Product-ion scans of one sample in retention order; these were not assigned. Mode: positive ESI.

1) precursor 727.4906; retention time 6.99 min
[111.047, 903] | [151.017, 749] | [165.085, 960] | [223.141, 768] | [270.309, 999] | [273.072, 749] | [294.162, 845] | [333.169, 980] | [335.214, 980] | [335.250, 807] | [361.124, 749] | [363.203, 903] | [375.261, 807] | [401.228, 883] | [419.170, 730] | [419.207, 845] | [428.421, 845] | [435.229, 826] | [459.444, 826] | [490.049, 768] | [496.369, 749] | [540.560, 826]

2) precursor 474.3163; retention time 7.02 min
[107.079, 528] | [111.121, 561] | [123.079, 595] | [133.094, 595] | [135.074, 449] | [146.097, 528] | [164.072, 651] | [175.136, 550] | [176.989, 999] | [188.086, 438] | [209.070, 539] | [301.209, 471] | [306.298, 494] | [319.201, 460] | [345.191, 483] | [351.288, 561] | [363.060, 460] | [375.243, 505] | [393.318, 606] | [403.256, 449] | [438.795, 483] | [451.134, 584]

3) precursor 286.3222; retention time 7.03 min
[64.016, 170] | [95.050, 186] | [100.968, 174] | [104.108, 511] | [109.099, 209] | [118.919, 174] | [136.931, 472] | [142.958, 170] | [143.036, 225] | [151.004, 174] | [154.944, 186] | [156.033, 197] | [157.011, 170] | [160.979, 166] | [184.075, 194] | [184.111, 166] | [213.127, 170] | [216.971, 166] | [221.136, 166] | [227.017, 213] | [254.209, 166] | [284.331, 999]

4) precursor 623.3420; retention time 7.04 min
[104.018, 245] | [203.056, 410] | [204.055, 260] | [238.224, 285] | [270.317, 280] | [283.016, 999] | [284.019, 255] | [293.126, 235] | [301.143, 275] | [315.980, 245] | [329.192, 240] | [341.308, 340] | [347.181, 330] | [349.167, 335] | [381.285, 245] | [398.200, 305] | [439.314, 330] | [441.354, 265] | [443.266, 295] | [466.339, 250] | [495.891, 275] | [621.416, 275]

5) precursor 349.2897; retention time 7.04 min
[95.088, 310] | [108.037, 398] | [109.107, 331] | [123.081, 999] | [132.042, 270] | [148.108, 297] | [149.989, 351] | [171.038, 344] | [178.933, 283] | [179.069, 277] | [179.145, 749] | [180.143, 364] | [191.062, 358] | [192.952, 317] | [203.141, 338] | [210.966, 290] | [218.951, 263] | [233.070, 358] | [237.116, 290] | [243.090, 331] | [307.232, 324] | [333.162, 364]

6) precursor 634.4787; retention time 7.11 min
[133.087, 946] | [146.056, 307] | [165.086, 479] | [173.098, 431] | [177.111, 532] | [267.152, 272] | [270.314, 999] | [271.321, 467] | [283.187, 272] | [291.234, 550] | [305.135, 284] | [308.105, 278] | [315.189, 278] | [317.270, 296] | [335.211, 290] | [349.184, 307] | [349.270, 426] | [350.273, 296] | [364.210, 331] | [397.216, 331] | [438.079, 272] | [631.361, 325]

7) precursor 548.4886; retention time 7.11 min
[104.107, 280] | [105.105, 95] | [122.084, 97] | [131.072, 158] | [146.981, 255] | [184.071, 166] | [206.952, 109] | [207.999, 246] | [247.209, 143] | [251.100, 101] | [270.315, 999] | [271.318, 133] | [291.228, 158] | [308.906, 97] | [341.307, 456] | [358.735, 99] | [463.237, 105] | [487.279, 656] | [487.337, 112] | [488.281, 296] | [488.339, 101] | [489.294, 126]

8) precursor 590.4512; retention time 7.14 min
[127.039, 258] | [133.087, 339] | [147.081, 201] | [165.089, 253] | [209.117, 335] | [248.214, 249] | [249.984, 253] | [252.129, 215] | [253.109, 225] | [255.156, 220] | [269.017, 215] | [289.261, 220] | [291.231, 999] | [293.173, 373] | [302.070, 220] | [321.166, 229] | [323.157, 225] | [349.178, 301] | [363.216, 205] | [397.177, 229] | [485.229, 205] | [487.309, 249]

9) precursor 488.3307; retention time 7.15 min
[97.025, 65] | [120.966, 58] | [145.998, 61] | [176.991, 472] | [195.002, 92] | [294.316, 77] | [312.319, 39] | [347.287, 45] | [365.143, 92] | [365.300, 122] | [367.318, 77] | [401.167, 57] | [427.254, 96] | [428.267, 98] | [429.275, 75] | [430.398, 40] | [445.269, 999] | [446.273, 244] | [447.281, 351] | [448.286, 55] | [463.243, 92] | [479.250, 38]

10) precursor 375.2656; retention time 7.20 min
[123.079, 999] | [127.072, 922] | [137.059, 903] | [139.011, 826] | [139.096, 826] | [150.142, 845] | [155.104, 884] | [164.103, 768] | [188.103, 692] | [193.156, 749] | [199.110, 999] | [213.938, 979] | [223.960, 826] | [228.974, 806] | [231.029, 749] | [249.126, 903] | [255.102, 941] | [264.122, 960] | [269.176, 692] | [291.194, 845] | [319.190, 999] | [321.103, 711]

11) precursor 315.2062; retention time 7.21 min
[102.935, 463] | [106.044, 400] | [109.103, 490] | [118.085, 445] | [118.926, 409] | [136.931, 999] | [147.114, 363] | [154.940, 472] | [159.101, 354] | [174.946, 345] | [175.954, 436] | [177.077, 454] | [187.146, 345] | [192.955, 400] | [193.098, 463] | [199.149, 372] | [206.033, 345] | [215.099, 363] | [219.175, 472] | [221.998, 427] | [225.993, 372] | [256.107, 327]

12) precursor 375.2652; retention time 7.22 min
[107.045, 494] | [109.099, 456] | [113.062, 555] | [120.075, 617] | [151.108, 580] | [159.043, 604] | [159.111, 469] | [168.094, 715] | [191.036, 506] | [213.130, 518] | [219.173, 456] | [248.101, 592] | [249.110, 999] | [257.189, 456] | [263.124, 617] | [274.899, 518] | [289.204, 604] | [290.190, 555] | [295.151, 444] | [307.191, 679] | [310.914, 494] | [361.981, 494]

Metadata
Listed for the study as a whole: Acropora, Porites
Instrument: maXis
Study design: Coral holobionts on remote reef islands were sampled along transects across the interface with competing algae or other corals. Samples A to E run from coral, through the interaction zone, into the competitor. The study tests how self versus non-self interactions change the coral metabolome.
Setting: Starbuck island
Method: maXis qTOF positive mode
Material: coral or algae tissue disc
Transect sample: A
Extract: 70% methanol
Project: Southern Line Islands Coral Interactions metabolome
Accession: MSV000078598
